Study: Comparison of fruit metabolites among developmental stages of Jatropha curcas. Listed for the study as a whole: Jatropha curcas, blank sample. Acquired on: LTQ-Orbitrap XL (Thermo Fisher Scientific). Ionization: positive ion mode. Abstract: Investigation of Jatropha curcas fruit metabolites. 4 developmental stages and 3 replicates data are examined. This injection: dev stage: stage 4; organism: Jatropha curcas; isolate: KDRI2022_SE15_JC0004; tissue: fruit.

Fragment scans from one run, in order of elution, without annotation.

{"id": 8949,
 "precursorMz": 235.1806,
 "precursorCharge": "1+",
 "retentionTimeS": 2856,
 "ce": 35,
 "x": [86.0383,87.0504],
 "rel": [100,6]}

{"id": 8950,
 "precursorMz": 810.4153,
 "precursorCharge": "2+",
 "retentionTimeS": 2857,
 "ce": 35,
 "x": [456.2743,665.8331,666.5897,679.8782,680.5518,681.5333,722.3676,723.0857,727.5878,728.5079,736.3834,737.1039,787.8195,788.5417,793.2316,794.0276,801.7711,802.6128,994.2944,995.3404,1065.4133,1066.4893,1164.4896,1165.5206,1166.4342,1221.4459,1222.4712,1223.4291],
 "rel": [4,10,12,52,43,5,10,12,4,4,95,100,15,16,7,7,46,8,7,4,13,7,26,14,8,13,9,4]}

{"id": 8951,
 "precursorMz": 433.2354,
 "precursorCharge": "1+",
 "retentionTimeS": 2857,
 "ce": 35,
 "x": [243.2981,261.2332,317.3665,335.2403,415.0824],
 "rel": [8,33,6,100,35]}

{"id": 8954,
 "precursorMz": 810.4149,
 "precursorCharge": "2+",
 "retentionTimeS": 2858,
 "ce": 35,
 "x": [308.1945,456.2050,666.1187,680.0560,680.9091,681.5095,722.6890,723.5862,727.7454,728.6592,736.5618,737.4313,738.1290,788.0542,788.9173,793.0353,793.9579,801.8292,994.3297,995.3968,1065.3550,1066.3818,1164.3209,1165.4971,1166.4821,1221.4072,1222.4396,1223.3984],
 "rel": [3,3,14,55,9,3,14,3,4,2,100,23,7,15,6,5,5,19,5,3,9,5,17,13,3,8,6,2]}

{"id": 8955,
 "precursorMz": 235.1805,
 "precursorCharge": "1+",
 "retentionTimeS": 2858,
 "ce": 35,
 "x": [86.0397,87.0332],
 "rel": [100,6]}

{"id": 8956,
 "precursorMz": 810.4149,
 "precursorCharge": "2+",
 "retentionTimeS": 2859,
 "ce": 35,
 "x": [308.1595,456.1938,666.0837,667.0522,679.8824,680.5291,681.5684,722.6544,723.6197,727.7629,728.4857,736.3439,737.0629,787.8586,788.4988,793.5996,794.7336,801.9274,994.3740,995.3876,1065.3789,1066.4412,1164.5028,1165.5435,1166.4998,1221.5168,1222.5497,1223.7137],
 "rel": [3,3,17,5,42,37,6,18,3,4,3,71,100,11,16,10,2,37,4,3,10,6,28,14,5,10,7,3]}

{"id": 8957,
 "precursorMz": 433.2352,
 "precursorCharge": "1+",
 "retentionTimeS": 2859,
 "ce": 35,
 "x": [243.2910,261.2413,317.3131,335.2368,415.1377],
 "rel": [8,30,6,100,32]}

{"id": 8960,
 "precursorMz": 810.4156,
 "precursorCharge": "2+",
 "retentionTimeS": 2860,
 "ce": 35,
 "x": [308.2538,456.1885,538.2701,665.8359,666.6570,679.8188,680.5892,722.4123,723.2280,727.6022,728.3609,736.6118,737.5987,787.8379,788.5804,793.5951,801.7580,994.4255,995.4341,1065.3749,1066.4561,1164.4480,1165.4761,1166.4385,1221.5033,1222.5706],
 "rel": [3,2,2,8,8,24,33,9,7,3,3,100,16,9,8,6,12,4,2,8,5,19,11,4,7,5]}

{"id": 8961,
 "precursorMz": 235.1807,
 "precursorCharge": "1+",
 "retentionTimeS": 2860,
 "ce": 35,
 "x": [86.0255,87.1053],
 "rel": [100,6]}

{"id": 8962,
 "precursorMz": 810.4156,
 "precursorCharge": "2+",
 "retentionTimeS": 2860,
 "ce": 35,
 "x": [308.2617,456.2513,555.2222,666.1109,666.9411,680.0387,681.0092,682.2495,722.3867,723.0713,727.6735,728.5926,736.5497,737.5223,787.8204,788.6026,793.1503,801.8157,802.5093,994.3926,995.4770,1065.4880,1066.3982,1164.4370,1165.4620,1166.5410,1221.4551,1222.5083],
 "rel": [3,3,2,10,2,50,10,2,7,7,4,3,100,25,10,10,6,26,7,4,3,7,4,18,10,4,7,5]}

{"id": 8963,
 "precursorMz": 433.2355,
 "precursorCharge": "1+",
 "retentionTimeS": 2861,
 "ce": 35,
 "x": [243.1956,261.2213,317.3008,335.2458,415.0672],
 "rel": [8,30,5,100,36]}

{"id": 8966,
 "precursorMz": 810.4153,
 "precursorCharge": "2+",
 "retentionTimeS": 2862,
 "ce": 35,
 "x": [308.1846,666.0139,667.0132,680.0329,681.0187,722.6166,723.4147,728.0140,736.5994,737.6251,788.0222,789.0496,792.7767,793.5153,801.9025,994.4089,1065.3839,1066.5222,1164.4585,1165.4753,1166.4109,1221.4885,1222.5186],
 "rel": [2,11,3,46,9,12,3,3,100,13,17,3,2,5,15,4,8,4,19,12,5,7,5]}
